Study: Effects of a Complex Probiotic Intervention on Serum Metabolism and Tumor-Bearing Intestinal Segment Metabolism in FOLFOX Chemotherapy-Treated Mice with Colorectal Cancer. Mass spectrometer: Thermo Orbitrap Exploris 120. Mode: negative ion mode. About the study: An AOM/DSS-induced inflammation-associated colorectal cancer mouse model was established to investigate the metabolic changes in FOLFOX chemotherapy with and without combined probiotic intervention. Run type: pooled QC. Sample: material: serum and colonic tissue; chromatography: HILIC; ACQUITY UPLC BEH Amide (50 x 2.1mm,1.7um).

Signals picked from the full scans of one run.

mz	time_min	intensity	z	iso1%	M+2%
429.239	1.75	3.3e5	-	-	-
785.577	1.75	2.4e5	-	-	-
405.203	1.75	2.2e5	-	-	-
133.050	1.75	2.1e5	-	-	-
80.391	1.75	2.0e5	-	-	-
673.524	1.75	2.0e5	-	-	-
670.368	1.75	1.6e5	-	-	-
214.026	1.76	1.4e6	-	-	-
219.058	1.76	1.4e6	-	-	-
805.604	1.76	1.3e6	1	44	-
134.060	1.76	9.9e5	-	-	-
843.580	1.76	9.0e5	1	45	-
871.686	1.76	8.6e5	1	48	-
775.593	1.76	8.2e5	1	54	-
819.537	1.76	7.6e5	-	-	-
131.034	1.76	7.5e5	-	-	-
139.092	1.76	6.2e5	-	-	-
685.526	1.76	5.0e5	-	-	-
859.556	1.76	4.3e5	1	51	-
216.023	1.76	4.3e5	-	-	-
553.302	1.76	3.6e5	-	-	-
821.538	1.76	3.5e5	-	-	-
192.957	1.76	3.0e5	-	-	-
325.183	1.76	2.3e5	-	-	-
440.176	1.76	2.2e5	-	-	-
820.495	1.76	1.4e5	-	-	-
843.656	1.76	1.4e5	-	-	-
188.092	1.77	2.0e6	-	-	-
182.075	1.77	1.6e6	-	-	-
84.731	1.77	1.4e6	-	-	-
581.297	1.77	1.3e6	-	-	-
181.086	1.77	1.2e6	-	-	-
189.058	1.77	1.1e6	-	-	-
87.045	1.77	5.5e5	-	-	-
701.411	1.77	4.4e5	-	-	-
726.411	1.77	4.0e5	-	-	-
835.510	1.77	3.8e5	1	43	39
303.143	1.77	3.7e5	-	-	-
227.200	1.77	3.0e5	-	-	-
84.843	1.77	3.0e5	-	-	-
277.216	1.77	2.7e5	-	-	-
816.572	1.77	2.6e5	-	-	-
744.561	1.77	2.3e5	-	-	-
84.396	1.77	2.3e5	-	-	-
641.087	1.77	1.9e5	-	-	-
237.060	1.77	1.8e5	-	-	-
725.516	1.78	1.8e6	1	41	11
265.118	1.78	1.4e6	-	-	-
112.985	1.78	9.1e5	-	-	-
750.537	1.78	7.6e5	-	-	-
317.159	1.78	5.3e5	-	-	-
130.087	1.78	2.5e5	-	-	-
304.234	1.78	2.1e5	-	-	-
295.226	1.78	2.0e5	-	-	-
116.071	1.78	1.7e5	-	-	-
582.311	1.79	7.2e5	-	-	-
531.315	1.79	6.2e5	-	-	-
393.262	1.79	5.9e5	-	-	-
642.483	1.79	4.9e5	-	-	-
803.587	1.79	4.0e5	1	81	-
193.061	1.79	3.6e5	-	-	-
975.568	1.79	2.8e5	-	-	-
143.034	1.79	2.5e5	-	-	-
1146.631	1.79	2.5e5	1	77	-
356.097	1.79	2.5e5	-	-	-
473.143	1.79	2.0e5	-	-	-
334.159	1.79	1.8e5	-	-	-
709.502	1.81	1.3e6	1	43	37
733.546	1.81	1.2e6	1	45	-
115.039	1.81	1.1e6	-	-	-
528.306	1.81	9.5e5	-	-	-
481.234	1.81	8.0e5	-	-	-
636.258	1.81	6.7e5	1	39	47
1102.657	1.81	6.7e5	1	72	-
642.426	1.81	6.0e5	1	40	37
614.452	1.81	5.4e5	-	-	-
614.275	1.81	5.3e5	-	-	-
701.558	1.81	5.0e5	-	-	-
566.322	1.81	4.2e5	-	-	-
632.264	1.81	4.2e5	-	-	-
652.232	1.81	3.7e5	-	-	-
602.450	1.81	3.5e5	-	-	-
76.970	1.81	3.5e5	-	-	-
662.254	1.81	3.1e5	-	-	-
646.369	1.81	2.8e5	-	-	-
520.245	1.81	2.7e5	-	-	-
1128.672	1.81	2.6e5	-	-	-
654.228	1.81	2.5e5	-	-	-
187.096	1.81	2.0e5	-	-	-
574.344	1.81	1.9e5	-	-	-
457.234	1.82	1.4e6	-	-	-
529.298	1.82	1.1e6	-	-	-
1081.684	1.82	1.1e6	1	48	36
193.049	1.82	9.4e5	-	-	-
616.291	1.82	8.4e5	1	22	68
492.344	1.82	7.9e5	1	33	-
542.322	1.82	7.4e5	-	-	-
666.467	1.82	7.0e5	1	40	-
401.208	1.82	5.1e5	-	-	-
624.386	1.82	4.9e5	1	35	-
139.037	1.82	4.3e5	-	-	-
119.016	1.82	4.1e5	-	-	-
634.262	1.82	3.7e5	-	-	-
463.281	1.82	3.7e5	-	-	-
131.071	1.82	2.9e5	-	-	-
576.283	1.82	2.9e5	-	-	-
134.864	1.82	2.4e5	-	-	-
272.087	1.82	2.3e5	-	-	-
659.282	1.82	2.0e5	-	-	-
307.093	1.82	2.0e5	-	-	-
193.001	1.82	1.5e5	-	-	-
162.939	1.82	1.4e5	-	-	-
865.647	1.82	1.2e5	-	-	-
1079.666	1.83	1.7e6	1	51	-
508.338	1.83	1.5e6	-	-	-
506.323	1.83	1.2e6	-	-	-
146.965	1.83	1.0e6	-	-	-
177.039	1.83	5.9e5	-	-	-
97.040	1.83	5.5e5	-	-	-
622.370	1.83	5.5e5	1	28	-
459.250	1.83	5.3e5	-	-	-
259.012	1.83	5.1e5	-	-	-
248.091	1.83	3.8e5	-	-	-
240.035	1.83	3.4e5	-	-	-
587.355	1.83	3.3e5	-	-	-
145.013	1.83	3.1e5	-	-	-
460.255	1.83	2.8e5	-	-	-
325.078	1.83	2.5e5	-	-	-
640.410	1.83	2.4e5	-	-	-
88.004	1.83	2.4e5	-	-	-
518.324	1.83	2.3e5	-	-	-
1105.738	1.83	2.1e5	-	-	-
541.254	1.83	1.5e5	-	-	-
83.025	1.83	1.3e5	-	-	-
409.234	1.84	1.7e6	1	20	-
1075.635	1.84	1.6e6	1	96	-
1073.622	1.84	1.5e6	1	64	-
544.315	1.84	1.1e6	1	26	39
293.174	1.84	1.0e6	-	-	-
1101.712	1.84	1.0e6	-	-	-
612.258	1.84	9.0e5	1	35	50
514.305	1.84	7.2e5	-	-	-
628.231	1.84	6.2e5	-	-	-
182.012	1.84	4.8e5	-	-	-
655.251	1.84	3.4e5	-	-	-
517.254	1.84	3.0e5	-	-	-
121.029	1.84	2.7e5	-	-	-
664.452	1.84	2.7e5	-	-	-
740.361	1.84	2.2e5	-	-	-
678.334	1.84	1.9e5	-	-	-
86.024	1.84	1.7e5	-	-	-
652.453	1.84	1.7e5	-	-	-
680.351	1.84	1.6e5	-	-	-
467.188	1.84	1.5e5	-	-	-
1053.652	1.85	1.9e6	1	51	-
538.349	1.85	1.1e6	1	27	-
273.169	1.85	1.0e6	-	-	-
638.437	1.85	6.5e5	1	35	-
158.060	1.85	6.4e5	-	-	-
604.232	1.85	5.4e5	1	25	83
662.360	1.85	5.2e5	-	-	-
590.254	1.85	5.1e5	-	-	-
608.355	1.85	4.4e5	-	-	-
630.227	1.85	4.0e5	-	-	-
216.123	1.85	3.9e5	-	-	-
614.394	1.85	3.9e5	-	-	-
615.279	1.85	3.4e5	-	-	-
564.328	1.85	3.1e5	-	-	-
494.322	1.85	2.7e5	-	-	-
639.277	1.85	2.6e5	-	-	-
541.324	1.85	2.5e5	-	-	-
571.334	1.85	2.5e5	-	-	-
638.319	1.85	2.4e5	-	-	-
262.092	1.85	2.4e5	-	-	-
570.335	1.85	2.3e5	-	-	-
1037.652	1.85	1.8e5	-	-	-
221.065	1.85	1.6e5	-	-	-
660.346	1.86	1.1e6	1	38	-
280.235	1.86	1.0e6	-	-	-
1019.605	1.86	1.0e6	1	61	36
282.250	1.86	9.4e5	-	-	-
612.301	1.86	8.6e5	1	38	-
156.990	1.86	8.5e5	-	-	-
588.258	1.86	8.5e5	-	-	-
652.320	1.86	7.3e5	1	34	-
636.302	1.86	6.6e5	1	41	-
201.024	1.86	6.5e5	-	-	-
262.058	1.86	6.5e5	-	-	-
676.321	1.86	6.2e5	1	25	-
598.370	1.86	4.9e5	1	49	-
628.277	1.86	4.9e5	-	-	-
537.328	1.86	3.9e5	-	-	-
757.388	1.86	3.2e5	-	-	-
652.277	1.86	3.1e5	-	-	-
928.564	1.86	3.0e5	-	-	-
172.957	1.86	2.4e5	-	-	-
552.283	1.86	2.4e5	-	-	-
736.333	1.86	2.2e5	-	-	-
959.642	1.86	1.8e5	-	-	-
636.346	1.87	1.8e6	1	28	-
226.082	1.87	9.6e5	-	-	-
151.006	1.87	9.4e5	-	-	-
231.076	1.87	7.4e5	-	-	-
461.107	1.87	6.5e5	-	-	-
1123.630	1.87	6.1e5	-	-	-
155.001	1.87	6.0e5	-	-	-
1043.604	1.87	5.7e5	1	71	-
1121.621	1.87	4.9e5	1	76	-
286.103	1.87	4.5e5	-	-	-
217.061	1.87	4.1e5	-	-	-
659.510	1.87	3.9e5	-	-	-
566.345	1.87	3.9e5	-	-	-
636.419	1.87	3.8e5	-	-	-
528.284	1.87	3.6e5	-	-	-
712.331	1.87	3.0e5	-	-	-
235.972	1.87	2.6e5	-	-	-
613.383	1.87	2.3e5	-	-	-
112.051	1.87	1.7e5	-	-	-
389.289	1.87	1.6e5	-	-	-
1049.680	1.88	1.6e6	1	65	-
610.405	1.88	1.4e6	1	34	-
1145.678	1.88	1.3e6	1	62	-
708.346	1.88	1.0e6	1	36	-
1124.636	1.88	8.2e5	1	85	-
277.081	1.88	6.4e5	-	-	-
995.606	1.88	5.2e5	1	81	-
156.066	1.88	5.0e5	-	-	-
113.024	1.88	3.9e5	-	-	-
684.302	1.88	3.9e5	-	-	-
482.313	1.88	3.4e5	-	-	-
656.354	1.88	3.1e5	-	-	-
297.205	1.88	3.1e5	-	-	-
641.087	1.88	2.3e5	-	-	-
670.369	1.88	2.0e5	-	-	-
197.092	1.88	1.7e5	-	-	-
904.564	1.88	1.7e5	-	-	-
552.306	1.89	1.4e6	1	41	-
630.372	1.89	9.2e5	1	30	-
684.346	1.89	8.3e5	-	-	-
572.347	1.89	7.8e5	-	-	-
303.143	1.89	4.9e5	-	-	-
214.107	1.89	4.7e5	-	-	-
1193.672	1.89	4.6e5	-	-	-
80.965	1.89	3.7e5	-	-	-
574.344	1.89	3.5e5	-	-	-
611.367	1.89	2.8e5	-	-	-
604.321	1.90	1.5e6	-	-	-
1169.679	1.90	1.3e6	1	71	-
664.377	1.90	1.1e6	-	-	-
1102.649	1.90	1.1e6	1	80	-
869.549	1.90	9.4e5	-	-	-
777.571	1.90	7.3e5	-	-	-
1127.658	1.90	5.8e5	-	-	-
640.333	1.90	4.4e5	-	-	-
700.319	1.90	4.3e5	-	-	-
610.370	1.90	4.0e5	-	-	-
288.618	1.90	3.9e5	-	-	-
1023.634	1.90	3.0e5	-	-	-
95.025	1.90	2.4e5	-	-	-
221.153	1.90	2.2e5	-	-	-
1079.666	1.92	1.6e6	1	51	-
1147.690	1.92	1.2e6	1	52	-
176.038	1.92	8.1e5	-	-	-
437.265	1.92	5.9e5	-	-	-
680.351	1.92	5.7e5	-	-	-
612.385	1.92	3.9e5	-	-	-
297.242	1.92	3.6e5	-	-	-
779.586	1.92	2.5e5	-	-	-
967.548	1.93	1.4e6	-	-	-
101.061	1.93	1.2e6	-	-	-
674.385	1.93	8.3e5	-	-	-
594.374	1.93	7.8e5	-	-	-
253.216	1.93	6.8e5	-	-	-
109.040	1.93	4.0e5	-	-	-
248.091	1.93	3.4e5	-	-	-
588.327	1.93	3.1e5	-	-	-
255.223	1.93	2.4e5	-	-	-
1123.688	1.94	1.7e6	1	70	-
221.389	1.94	1.5e6	-	-	-
98.729	1.94	1.2e6	-	-	-
600.327	1.94	1.0e6	1	37	-
565.360	1.94	7.4e5	-	-	-
672.370	1.94	6.8e5	-	-	-
236.104	1.94	4.2e5	-	-	-
294.177	1.94	3.4e5	-	-	-
563.345	1.94	3.4e5	-	-	-
1089.701	1.94	2.7e5	-	-	-
452.276	1.95	1.7e6	-	-	-
98.024	1.95	1.2e6	-	-	-
544.314	1.95	7.1e5	-	-	-
1037.642	1.95	7.0e5	-	-	-
73.029	1.95	5.0e5	-	-	-
211.108	1.95	4.6e5	-	-	-
186.087	1.95	2.9e5	-	-	-
102.038	1.95	2.4e5	-	-	-
95.391	1.96	1.8e6	-	-	-
214.021	1.96	1.7e6	-	-	-
1009.611	1.96	1.5e6	1	60	-
670.355	1.96	1.2e6	-	-	-
1051.632	1.96	1.1e6	-	-	-
103.035	1.96	8.7e5	-	-	-
433.234	1.96	6.2e5	-	-	-
152.022	1.96	4.0e5	-	-	-
806.493	1.96	3.7e5	-	-	-
275.021	1.96	3.4e5	-	-	-
676.308	1.97	1.6e6	1	44	-
576.329	1.97	1.5e6	1	42	-
566.345	1.97	1.5e6	1	29	-
646.356	1.97	1.4e6	1	30	-
660.346	1.97	9.7e5	1	32	-
249.087	1.97	9.3e5	-	-	-
564.328	1.97	8.9e5	1	36	-
1063.690	1.97	8.4e5	1	38	-
1087.687	1.97	7.8e5	-	-	-
928.564	1.97	5.1e5	-	-	-
327.231	1.97	4.6e5	-	-	-
244.081	1.97	2.9e5	-	-	-
159.029	1.97	2.4e5	-	-	-
112.051	1.97	2.4e5	-	-	-
88.040	1.97	2.3e5	-	-	-
144.045	1.97	1.7e5	-	-	-
1043.604	1.98	2.0e6	1	60	37
95.839	1.98	1.9e6	-	-	-
537.328	1.98	1.7e6	1	39	-
786.401	1.98	1.6e6	1	46	-
95.504	1.98	1.6e6	-	-	-
409.234	1.98	1.0e6	-	-	-
119.297	1.98	8.3e5	-	-	-
1071.658	1.98	5.3e5	-	-	-
119.409	1.98	4.9e5	-	-	-
494.322	1.98	4.2e5	-	-	-
254.032	1.98	3.4e5	-	-	-
121.029	1.98	2.7e5	-	-	-
652.317	1.99	1.6e6	1	32	-
303.231	1.99	1.1e6	-	-	-
116.631	1.99	9.5e5	-	-	-
284.266	1.99	7.7e5	-	-	-
831.499	1.99	7.3e5	1	70	-
138.587	1.99	7.3e5	-	-	-
133.050	1.99	3.5e5	-	-	-
989.652	1.99	3.5e5	-	-	-
598.370	1.99	3.3e5	-	-	-
88.003	1.99	2.0e5	-	-	-
138.838	1.99	1.9e5	-	-	-
92.613	2.00	2.0e6	-	-	-
975.635	2.00	1.9e6	-	-	-
117.055	2.00	1.5e6	-	-	-
1052.642	2.00	1.4e6	-	-	-
119.034	2.00	1.4e6	-	-	-
1047.657	2.00	1.1e6	1	64	-
904.563	2.00	7.3e5	-	-	-
612.301	2.00	6.8e5	-	-	-
999.634	2.00	5.6e5	-	-	-
87.045	2.00	4.5e5	-	-	-
503.293	2.00	4.4e5	-	-	-
158.081	2.00	3.9e5	-	-	-
245.092	2.00	3.2e5	-	-	-
85.029	2.00	3.0e5	-	-	-
227.200	2.00	2.6e5	-	-	-
130.087	2.00	1.7e5	-	-	-
798.379	2.01	1.2e6	1	39	28
528.284	2.01	8.4e5	1	46	-
498.260	2.01	7.4e5	-	-	-
494.359	2.01	7.3e5	-	-	-
807.500	2.01	7.2e5	1	51	-
151.060	2.01	6.6e5	-	-	-
810.523	2.01	5.9e5	-	-	-
106.040	2.01	4.5e5	-	-	-
272.087	2.01	1.9e5	-	-	-
466.292	2.03	9.7e5	1	20	-
303.048	2.03	5.8e5	-	-	-
395.098	2.03	5.5e5	-	-	-
330.067	2.03	3.9e5	-	-	-
219.174	2.03	3.7e5	-	-	-
543.304	2.03	3.4e5	-	-	-
631.250	2.03	3.2e5	-	-	-
615.277	2.03	3.1e5	-	-	-
186.112	2.03	2.9e5	-	-	-
564.364	2.03	2.6e5	-	-	-
461.246	2.03	2.2e5	-	-	-
526.312	2.04	2.0e6	1	25	-
561.253	2.04	1.1e6	-	-	-
249.077	2.04	1.1e6	-	-	-
171.026	2.04	9.6e5	-	-	-
570.339	2.04	8.4e5	-	-	-
744.355	2.04	8.2e5	-	-	-
516.320	2.04	6.4e5	-	-	-
92.033	2.04	6.3e5	-	-	-
929.559	2.04	6.0e5	-	-	-
947.605	2.04	5.3e5	1	68	-
543.339	2.04	4.8e5	-	-	-
217.051	2.04	3.5e5	-	-	-
231.991	2.04	2.8e5	-	-	-
696.368	2.04	2.7e5	-	-	-
223.038	2.04	2.0e5	-	-	-
300.065	2.04	1.6e5	-	-	-
466.328	2.05	1.2e6	1	31	-
474.261	2.05	6.8e5	1	28	-
537.254	2.05	5.8e5	-	-	-
553.228	2.05	4.3e5	-	-	-
